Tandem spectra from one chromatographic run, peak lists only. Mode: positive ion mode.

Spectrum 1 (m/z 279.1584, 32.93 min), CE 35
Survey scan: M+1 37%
mz,intensity
204.8029,100
149.0045,29
261.0779,10
166.8889,6
237.9094,4
94.9474,3
237.0729,3
221.1827,3
243.2986,3
235.2150,3
232.8955,2

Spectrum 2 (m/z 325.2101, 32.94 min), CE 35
mz,intensity
269.1743,100
268.1674,40
278.8556,5
307.1035,4
279.9497,3
213.1082,3

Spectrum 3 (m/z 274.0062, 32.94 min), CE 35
mz,intensity
256.2144,100
232.9767,95
149.1944,68
257.0096,45
217.2518,27
177.1590,27
175.0515,26
136.1560,26
269.0867,25
258.0282,24
245.2059,22
163.0704,20
127.1631,19
137.0851,19
203.2175,19
201.0847,18
190.1756,14
108.9987,11
177.8734,11
188.2201,11
184.8836,11
228.2582,11
214.0526,10
120.0460,9
139.1064,8
131.0863,8
165.2068,7
159.0552,5
215.0276,5
231.2849,4

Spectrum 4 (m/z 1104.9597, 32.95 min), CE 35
mz,intensity
1087.4763,100

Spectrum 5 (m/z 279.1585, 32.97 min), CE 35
mz,intensity
204.8607,100
148.9892,35
261.1311,8
243.1637,6
167.0443,5
238.1624,3
201.2045,3
220.0777,3
237.0956,2
232.7389,2

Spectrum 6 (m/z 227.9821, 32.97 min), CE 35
mz,intensity
186.9459,100
209.1846,8
210.0813,4
191.1696,4
181.7959,3
211.2144,3

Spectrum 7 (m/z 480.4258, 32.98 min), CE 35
mz,intensity
434.2000,100
405.9761,94
461.7941,82
416.6784,64
417.4754,58
463.0380,58
460.1909,52
390.9082,52

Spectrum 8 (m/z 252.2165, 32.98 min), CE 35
mz,intensity
207.1052,100
234.0055,22
210.9779,20
228.8462,3
235.1959,3

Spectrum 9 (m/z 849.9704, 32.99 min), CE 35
mz,intensity
804.1436,100
795.5456,62
742.0646,39
671.0059,26

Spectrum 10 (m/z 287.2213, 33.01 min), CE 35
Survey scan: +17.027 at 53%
mz,intensity
269.1150,100
175.0239,62
225.0340,29
199.2267,24
271.0218,20
270.1227,19
124.8736,17
245.8002,16
251.0542,14
193.0933,11
224.0538,10
222.9284,9
213.0568,8
162.8796,8
149.0187,7
272.1476,6
161.0699,6
229.0902,6
187.0783,6
243.9658,5
146.0774,5
189.1982,5
211.0903,5
279.0806,5
201.0861,5
242.1893,4
243.0226,4
129.1550,3
159.1793,3
152.9557,3
226.1249,3
119.1593,3
262.7626,3
155.0979,2
256.0803,2
110.8727,2

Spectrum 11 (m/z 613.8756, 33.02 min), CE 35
mz,intensity
358.0414,100
595.4565,82
577.7398,32
492.9871,30
567.9348,21

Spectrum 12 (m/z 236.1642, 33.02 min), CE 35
mz,intensity
166.0488,100
151.0497,9
221.0906,3

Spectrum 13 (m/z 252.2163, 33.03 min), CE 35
mz,intensity
207.1044,100
210.8893,18
233.8935,15
205.9702,6
151.1350,4
117.9454,3
235.0526,3
191.8091,2
193.1318,2

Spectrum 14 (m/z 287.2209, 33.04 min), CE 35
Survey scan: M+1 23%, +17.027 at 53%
mz,intensity
269.2377,100
174.8710,58
110.8783,26
225.1147,25
162.8726,24
224.0538,23
270.0461,22
245.1844,21
223.0254,20
188.9092,18
177.0523,18
259.1367,16
199.1762,15
147.1859,14
250.9505,14
186.9346,13
133.1386,13
212.9652,12
242.1246,11
108.9183,10
243.0886,9
155.1243,8
124.9976,7
161.9204,7
171.1357,7
246.1205,7
231.2209,7
255.2941,6
192.1799,6
243.8878,6
159.0292,5
229.2498,4
215.0165,4
185.0259,3
99.0260,3
149.1476,3

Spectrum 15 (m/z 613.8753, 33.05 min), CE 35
mz,intensity
543.3513,100
590.5369,75
554.9083,58
581.1796,43
357.3999,33
480.0896,28
527.8604,28
578.3417,23
596.4218,22
577.6612,22
267.2838,20
569.8733,19
531.4033,17
482.5170,16
485.7815,13
556.0147,13

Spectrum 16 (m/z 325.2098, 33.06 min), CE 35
mz,intensity
269.1562,100
268.1730,39
307.0781,3
280.0582,3
212.0875,3
213.0823,2
282.9083,2

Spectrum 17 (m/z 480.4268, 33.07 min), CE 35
mz,intensity
461.9208,100
463.4734,54
447.7785,42
471.2948,40
384.9140,37
344.4280,35
416.2310,31
382.0561,30
167.9755,20
316.2906,13
399.3919,13

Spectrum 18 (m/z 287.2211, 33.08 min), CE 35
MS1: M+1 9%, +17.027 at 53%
mz,intensity
269.1446,100
224.9631,78
174.8989,48
217.2132,41
246.1149,40
222.9768,37
124.9616,36
198.9594,32
270.1361,30
240.9297,23
278.1243,21
242.2285,21
200.9604,20
163.2145,20
203.1196,19
188.8057,16
161.0813,16
251.1948,14
123.0250,13
271.0174,13
243.3041,12
185.1103,11
256.2027,11
168.9260,10
156.8933,9
121.0475,8
165.9841,8
273.1065,8
237.0015,8
150.9137,8
172.0479,7
109.1190,6
142.8868,6
259.9280,6
226.1488,5
183.0892,5

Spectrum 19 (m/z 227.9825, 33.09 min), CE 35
mz,intensity
186.9116,100
209.0807,9
210.1166,8
191.1044,3
211.1113,2
192.1374,2

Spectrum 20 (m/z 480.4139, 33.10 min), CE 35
mz,intensity
462.4345,100
438.7110,64
260.1148,59
463.5149,55
435.3081,51
400.1300,51
434.0763,34
444.3283,32
204.8872,28
244.0833,27

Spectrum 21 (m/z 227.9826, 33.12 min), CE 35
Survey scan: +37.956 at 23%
mz,intensity
186.9107,100
208.9914,8
209.9935,7
191.0785,3

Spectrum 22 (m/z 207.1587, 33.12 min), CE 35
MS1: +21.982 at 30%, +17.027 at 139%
mz,intensity
151.1210,100
133.0407,55
145.0317,30
89.0165,27
189.1766,12
165.8677,4
123.0154,3
147.1422,2
107.0382,2

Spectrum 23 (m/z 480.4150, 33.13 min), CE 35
mz,intensity
461.7018,100
462.7721,66
406.2538,56
433.8294,40
436.0384,26
400.1872,24
452.1206,24
381.9320,23
438.7761,22
195.0748,21
445.7204,18
392.9716,16

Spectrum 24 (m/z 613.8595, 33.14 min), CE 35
mz,intensity
356.3432,100
604.8269,85
269.7696,85
549.2183,65
597.3207,55

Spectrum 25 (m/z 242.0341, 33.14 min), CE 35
mz,intensity
200.8616,100
223.2162,58
224.0679,56
205.1753,38
225.1395,16
135.1601,15
94.9681,14
206.2026,13
233.1099,12
185.1810,11
188.1860,11
214.1628,11
123.1074,10
139.1510,8
182.2137,5
134.0848,5
163.0484,5
209.1444,4
180.0737,4
109.0851,4
154.1977,4
171.0706,3
157.0763,3
187.2144,3
149.0231,3
159.1045,2
180.9148,2
195.9912,2
197.0300,2

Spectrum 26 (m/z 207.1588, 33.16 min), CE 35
mz,intensity
151.0121,100
132.9848,52
144.9477,30
89.0027,21
189.1108,10
100.9228,4
165.9726,2

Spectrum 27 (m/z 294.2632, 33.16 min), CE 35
mz,intensity
249.0046,100
276.0427,5
252.8502,4

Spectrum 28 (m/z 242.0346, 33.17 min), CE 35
mz,intensity
200.9047,100
224.0754,78
205.2245,21
134.9715,15
218.7473,10
163.1413,9
195.9415,8
230.0836,8
105.0811,7
225.1448,7
133.9084,7
212.0790,6
171.0138,6
124.0948,6
169.1908,5
121.0324,5
148.9156,5
116.9061,4
121.9705,4
109.0570,4
114.0768,4
110.0800,4
209.2184,3
110.9072,3
144.9321,3
86.9520,3
106.9951,3
95.0519,2
198.1102,2
98.9107,2

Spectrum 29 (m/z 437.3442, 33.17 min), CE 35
mz,intensity
391.9751,100
390.9815,21
419.0583,6
395.9158,5
238.2638,3
138.8633,3

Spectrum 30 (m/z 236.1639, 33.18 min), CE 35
mz,intensity
166.0210,100
151.0832,10
221.1946,3

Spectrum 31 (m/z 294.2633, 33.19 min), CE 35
mz,intensity
249.0154,100
276.0425,5
253.0357,3

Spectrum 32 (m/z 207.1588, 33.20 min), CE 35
mz,intensity
151.0097,100
132.9735,45
145.0601,28
88.9078,23
189.0957,8

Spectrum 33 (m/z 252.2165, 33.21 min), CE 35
mz,intensity
207.1229,100
234.0024,20
210.9276,18
234.7693,5
151.0629,4
163.8924,3
242.2815,2
132.8941,2
228.8682,2
176.0977,2
175.1469,2

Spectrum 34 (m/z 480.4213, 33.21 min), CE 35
mz,intensity
471.8014,100
462.3499,71
402.7961,39
435.8766,32
444.7804,25
407.8801,25
399.0683,22
388.2326,22
376.4324,20
267.8813,20
420.7094,16
439.6561,13

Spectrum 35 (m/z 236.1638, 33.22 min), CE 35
mz,intensity
165.9996,100
151.0355,9
180.0708,3
221.1015,3

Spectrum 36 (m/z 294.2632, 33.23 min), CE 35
mz,intensity
249.0474,100
252.9621,4
276.9725,2

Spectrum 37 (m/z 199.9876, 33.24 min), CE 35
mz,intensity
182.0610,100
183.0773,55
82.9862,52
98.0025,47
112.0516,47
111.0035,39
181.1078,36
83.9788,35
95.0948,35
176.7961,34
81.0029,30
96.1120,28
96.9108,28
69.9862,26
93.9810,24
73.9898,23
157.1733,22
164.1483,21
101.0161,21
79.1039,17
69.0181,17
66.9521,15
114.9971,15
163.0023,15
85.9320,14
99.9184,14
92.0860,13
122.0362,12
139.1055,12
125.0485,12
84.9062,12
81.9509,12
107.9332,10
99.0807,10
109.8952,10
123.0770,9

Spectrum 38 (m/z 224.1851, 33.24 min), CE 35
mz,intensity
206.9702,100
182.8312,74
208.0477,9
178.0022,4
200.9625,3

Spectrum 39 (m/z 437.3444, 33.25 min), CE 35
mz,intensity
392.0324,100
390.7606,9
418.7940,5
150.1564,2
228.9070,2

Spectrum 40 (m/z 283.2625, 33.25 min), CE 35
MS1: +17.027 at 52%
mz,intensity
265.1410,100
247.2381,50
135.0377,15
94.9879,14
109.0511,13
121.0526,9
123.1287,8
177.1529,8
163.0882,6
213.0165,6
97.0165,6
107.1195,5
111.0185,4
81.0245,4
241.2387,4
164.9528,4
150.9895,4
155.0389,3
183.0235,3
267.1942,3
268.0215,3
169.1858,3
236.9804,3
129.1292,3
137.0575,2
208.9995,2
191.0695,2
93.0223,2
199.1331,2

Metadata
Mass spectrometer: LTQ-FT (Thermo Fisher Scientific)
This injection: blank or medium control
Title: LC-MS analysis of parsley
